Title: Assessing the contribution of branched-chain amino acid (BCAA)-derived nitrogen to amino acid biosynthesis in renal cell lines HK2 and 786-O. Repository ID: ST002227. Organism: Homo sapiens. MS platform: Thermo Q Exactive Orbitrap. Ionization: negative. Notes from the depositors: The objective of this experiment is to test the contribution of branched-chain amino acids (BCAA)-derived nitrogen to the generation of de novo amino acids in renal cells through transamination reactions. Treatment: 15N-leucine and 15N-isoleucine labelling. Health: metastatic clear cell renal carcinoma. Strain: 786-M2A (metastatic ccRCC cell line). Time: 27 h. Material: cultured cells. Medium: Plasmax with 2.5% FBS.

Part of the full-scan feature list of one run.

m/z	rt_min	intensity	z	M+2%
312.913	5.55	9.3e4	-	-
253.883	5.55	7.7e4	-	-
222.764	5.57	4.4e5	-	-
220.766	5.57	1.9e5	-	-
135.029	5.59	8.0e5	-	-
300.008	5.59	2.6e5	1	-
260.779	5.59	1.1e5	-	-
256.783	5.59	1.0e5	-	-
94.993	5.59	5.4e4	-	-
78.919	5.61	7.2e5	-	-
142.917	5.61	5.3e5	-	-
90.971	5.61	2.6e5	-	-
258.981	5.61	1.3e5	-	-
408.838	5.61	5.2e4	-	-
254.881	5.64	7.8e5	-	-
140.919	5.64	5.0e5	-	-
98.024	5.64	1.9e5	-	-
260.979	5.64	1.5e5	-	-
312.010	5.64	5.9e4	-	-
80.917	5.66	8.5e5	-	-
252.883	5.66	7.4e5	-	-
330.861	5.66	3.0e5	1	107
117.068	5.66	2.3e5	-	-
182.824	5.66	1.4e5	-	-
255.881	5.66	8.6e4	-	-
267.747	5.66	7.2e4	-	-
255.132	5.66	7.1e4	-	-
184.822	5.66	6.8e4	-	-
180.826	5.66	6.6e4	-	-
93.019	5.66	5.7e4	-	-
256.878	5.66	5.6e4	-	-
272.921	5.66	5.1e4	-	-
165.894	5.68	3.3e5	-	-
105.936	5.68	2.4e5	-	-
216.830	5.68	1.2e5	-	-
290.036	5.68	1.1e5	-	-
200.053	5.68	6.0e4	-	-
269.745	5.68	5.5e4	-	-
313.003	5.68	5.2e4	-	-
263.182	5.70	1.4e5	-	-
164.114	5.70	7.2e4	-	-
208.104	5.70	6.0e4	-	-
220.007	5.70	5.8e4	-	-
315.001	5.70	5.4e4	-	-
163.896	5.72	3.0e5	-	-
117.068	5.72	3.0e5	-	-
132.867	5.72	2.6e5	-	-
219.164	5.72	9.1e4	-	-
138.019	5.74	6.4e5	-	-
96.969	5.74	5.0e5	-	-
127.897	5.74	2.2e5	-	-
221.800	5.74	1.8e5	-	-
225.795	5.74	1.4e5	-	-
298.086	5.74	1.1e5	-	-
223.797	5.76	2.4e5	-	-
271.232	5.76	8.3e4	-	-
121.029	5.79	6.7e5	-	-
178.815	5.79	4.5e5	-	-
117.068	5.79	2.9e5	-	-
176.817	5.79	2.7e5	-	-
180.812	5.79	1.9e5	-	-
85.029	5.81	2.2e5	-	-
123.115	5.83	2.0e5	-	-
174.030	5.83	1.7e5	-	-
246.897	5.83	8.2e4	-	-
269.054	5.83	6.7e4	-	-
129.092	5.85	4.6e5	-	-
92.928	5.85	2.8e5	-	-
182.080	5.85	2.0e5	-	-
213.783	5.85	1.4e5	-	-
215.781	5.85	8.4e4	-	-
286.890	5.85	7.9e4	-	-
211.785	5.85	6.8e4	-	-
140.872	5.85	5.7e4	-	-
216.780	5.85	5.1e4	-	-
94.925	5.87	2.6e5	-	-
138.875	5.87	1.6e5	-	-
184.077	5.87	9.0e4	-	-
94.993	5.87	5.2e4	-	-
136.877	5.89	1.4e5	-	-
180.925	5.89	9.3e4	-	-
172.142	5.89	7.0e4	-	-
121.944	5.91	6.2e4	-	-
114.056	5.93	3.6e5	-	-
119.947	5.93	1.9e5	-	-
238.884	5.93	5.3e4	-	-
85.029	5.95	2.1e5	-	-
213.185	5.95	7.6e4	-	-
126.126	5.95	6.1e4	-	-
138.019	5.97	5.4e5	-	-
76.970	5.97	2.0e5	-	-
346.878	5.97	1.8e5	1	56
198.892	5.97	6.9e4	-	-
170.833	6.00	4.5e5	-	-
130.957	6.00	4.5e5	-	-
172.829	6.00	2.5e5	-	-
232.984	6.00	8.0e4	-	-
230.986	6.00	7.1e4	-	-
175.825	6.00	5.0e4	-	-
129.092	6.02	4.8e5	-	-
